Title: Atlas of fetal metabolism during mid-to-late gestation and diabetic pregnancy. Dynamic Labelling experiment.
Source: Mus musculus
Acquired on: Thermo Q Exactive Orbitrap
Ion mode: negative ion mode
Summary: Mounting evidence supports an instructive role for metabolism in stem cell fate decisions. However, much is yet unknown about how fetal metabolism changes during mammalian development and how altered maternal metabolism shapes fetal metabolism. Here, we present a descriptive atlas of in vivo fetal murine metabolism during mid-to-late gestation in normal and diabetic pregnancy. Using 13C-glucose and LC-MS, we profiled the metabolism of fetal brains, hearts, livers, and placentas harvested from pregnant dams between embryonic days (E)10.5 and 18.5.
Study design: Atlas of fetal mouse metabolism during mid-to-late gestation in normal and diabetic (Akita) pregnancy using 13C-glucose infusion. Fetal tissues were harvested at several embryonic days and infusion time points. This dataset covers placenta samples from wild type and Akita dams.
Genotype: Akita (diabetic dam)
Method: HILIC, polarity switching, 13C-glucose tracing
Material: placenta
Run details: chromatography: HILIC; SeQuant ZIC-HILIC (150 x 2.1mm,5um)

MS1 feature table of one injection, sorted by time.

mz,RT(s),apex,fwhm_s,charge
169.0099,372,5.9e4,12,-
211.0207,372,5.1e4,12,-
300.1183,372,5.0e4,12,-
77.0244,372,4.4e4,11,-
126.0542,372,3.5e4,18,-
262.1429,372,3.3e4,15,-
358.1245,372,2.9e4,14,-
321.0478,375,1.3e5,11,-
285.5695,375,6.8e4,24,-
572.1459,375,5.1e4,25,-
253.0915,375,3.8e4,11,-
283.1321,377,1.8e5,12,-
246.0404,377,1.5e5,12,-
265.0462,377,1.5e5,9,-
207.9880,377,1.2e5,15,-
435.1709,377,7.8e4,28,-
81.9513,380,1.8e5,12,-
128.0054,380,8.5e4,16,-
228.0626,383,1.8e5,16,-
121.9902,383,1.4e5,15,-
250.0185,383,1.3e5,12,-
93.9710,383,1.3e5,13,-
254.0326,383,1.2e5,15,-
189.0863,383,1.1e5,15,-
165.9940,383,9.3e4,15,-
310.9950,387,1.3e5,16,-
157.0348,387,1.2e5,19,-
313.0496,387,6.2e4,16,-
278.9970,390,1.3e5,13,-
176.0422,394,1.8e5,10,-
187.0706,394,1.5e5,10,-
243.0260,394,1.4e5,10,-
343.0798,394,1.1e5,13,-
664.1139,394,1.0e5,10,-
309.1077,394,6.3e4,17,-
331.5535,394,5.0e4,20,-
137.0338,394,4.8e4,29,-
152.9787,394,3.9e4,26,-
136.0499,394,3.4e4,26,-
188.9375,394,3.4e4,20,-
112.9864,397,1.7e5,17,-
150.0213,397,1.5e5,10,-
189.0025,397,1.3e5,17,-
253.0006,397,1.3e5,17,-
194.9894,397,1.2e5,13,-
493.0495,397,1.1e5,17,-
396.1126,397,1.0e5,32,-
72.9915,397,1.0e5,17,-
201.0196,397,8.4e4,13,-
543.0587,397,7.8e4,10,-
234.9900,397,7.8e4,17,-
403.5531,397,3.7e4,17,-
123.9004,397,3.4e4,32,-
103.0020,397,2.9e4,29,-
168.0801,397,2.3e4,29,-
429.1240,397,2.3e4,17,-
385.0605,400,1.2e5,10,-
78.9553,400,1.1e5,16,-
253.0551,400,7.6e4,22,-
156.0106,400,2.8e4,20,-
161.0075,400,2.7e4,13,-
154.9581,400,2.2e4,17,-
84.0075,400,1.9e4,17,-
424.0312,403,1.6e5,13,-
159.0282,403,1.4e5,22,-
384.0103,403,1.4e5,13,-
538.0798,403,1.3e5,13,-
557.1406,403,1.2e5,13,-
299.0234,403,8.0e4,19,-
210.9997,403,8.0e4,13,-
266.0869,403,7.6e4,12,-
423.0933,403,6.6e4,17,-
404.0126,403,5.3e4,16,-
517.1746,403,5.1e4,16,-
206.0453,403,4.8e4,41,-
122.9742,403,4.1e4,32,-
548.0984,403,4.0e4,19,-
362.0762,403,4.0e4,23,-
241.2159,403,2.0e4,23,-
207.0347,407,1.7e5,13,-
183.0395,407,1.6e5,12,-
363.0721,407,1.4e5,19,-
153.0264,407,1.4e5,12,-
196.0269,407,1.0e5,18,-
536.0859,407,7.5e4,13,-
274.1761,407,7.2e4,16,-
95.0235,407,5.4e4,12,-
336.1665,407,5.1e4,16,-
193.0337,407,4.0e4,16,-
177.0387,407,3.5e4,53,-
99.0184,407,2.3e4,16,-
146.0570,409,1.7e5,24,-
562.0326,409,1.5e5,15,-
101.0704,409,1.4e5,18,-
275.0526,409,1.4e5,13,-
149.0438,409,1.2e5,19,-
107.0235,409,7.5e4,18,-
228.9919,409,6.9e4,15,-
239.0634,409,6.8e4,12,-
150.0156,409,6.5e4,15,-
293.0977,409,6.0e4,21,-
183.0161,409,6.0e4,18,-
310.1129,409,5.5e4,12,-
842.1607,409,4.6e4,21,-
97.0391,409,4.5e4,21,-
421.1554,409,4.3e4,18,-
307.0652,409,4.1e4,16,-
295.0918,409,3.7e4,22,-
208.9842,409,3.7e4,19,-
189.0754,409,3.6e4,53,-
118.0394,409,3.2e4,35,-
189.0864,409,2.6e4,15,-
187.0961,409,2.5e4,721,-
492.1420,413,1.7e5,12,-
242.9955,413,1.7e5,12,-
454.1091,413,1.4e5,12,-
684.0805,413,1.4e5,15,-
121.0390,413,1.4e5,31,-
73.5676,413,1.3e5,12,-
119.0333,413,1.3e5,40,-
449.1056,413,1.3e5,12,-
140.0701,413,9.3e4,47,-
218.0089,413,8.5e4,9,-
353.0573,413,7.4e4,31,-
73.5666,413,3.8e4,18,-
137.9389,413,3.4e4,29,-
176.0549,413,2.7e4,13,-
199.0056,413,2.2e4,18,-
145.0539,416,1.3e5,15,-
382.1019,416,1.1e5,24,-
633.1191,416,1.1e5,15,-
276.0621,416,1.0e5,12,-
455.0932,416,9.2e4,15,-
655.1021,416,8.9e4,12,-
139.0054,416,8.7e4,34,-
477.0550,416,8.5e4,12,-
547.1658,416,8.1e4,24,-
152.5330,416,6.4e4,12,-
148.0032,416,6.0e4,18,-
153.0152,416,4.7e4,31,-
110.0067,416,4.7e4,18,-
144.0437,416,3.4e4,43,-
323.1079,416,2.8e4,52,-
272.0876,419,1.5e5,15,-
152.0005,419,1.5e5,15,-
144.0649,419,1.3e5,15,-
170.0442,419,1.1e5,12,-
315.0397,419,7.9e4,87,-
336.0774,419,6.5e4,15,-
78.9549,419,4.6e4,21,-
238.1070,419,4.2e4,44,-
143.0445,419,2.9e4,46,-
127.9972,419,2.4e4,31,-
177.0320,419,2.3e4,18,-
102.0262,419,2.0e4,18,-
313.0017,419,1.9e4,15,-
412.0296,422,1.8e5,15,-
458.1496,422,1.5e5,15,-
471.1026,422,1.3e5,15,-
359.0429,422,1.3e5,12,-
499.1449,422,3.4e4,21,-
97.0279,422,2.7e4,40,-
397.0771,425,1.8e5,21,-
365.1138,425,1.3e5,15,-
298.1118,425,1.2e5,12,-
184.0000,425,1.1e5,12,-
357.1317,425,1.1e5,12,-
243.0609,425,1.1e5,15,-
162.9560,425,1.0e5,105,-
326.1078,425,9.8e4,15,-
277.0463,425,7.4e4,15,-
493.1257,425,7.0e4,21,-
100.0388,425,6.7e4,18,-
204.0498,425,6.2e4,12,-
103.0515,425,5.9e4,9,-
919.2005,425,5.6e4,12,-
292.0712,425,5.5e4,12,-
129.0307,425,5.5e4,12,-
380.0707,425,4.7e4,18,-
396.0808,425,4.7e4,21,-
632.2018,425,4.5e4,28,-
230.0181,425,4.1e4,12,-
423.1550,425,4.1e4,15,-
590.1904,425,4.0e4,12,-
381.1086,425,3.1e4,12,-
269.2475,425,2.9e4,50,-
188.0337,425,2.9e4,43,-
78.9653,425,2.8e4,41,-
84.0439,425,2.8e4,21,-
186.1120,425,2.2e4,747,-
124.9993,428,1.7e5,15,-
793.1677,428,1.7e5,12,1
302.0996,428,1.6e5,18,-
581.1936,428,1.4e5,15,-
321.0776,428,1.4e5,15,-
316.1148,428,1.4e5,15,-
335.0733,428,1.4e5,15,-
365.1333,428,1.3e5,21,-
260.0220,428,1.3e5,12,-
185.0551,428,1.2e5,15,-
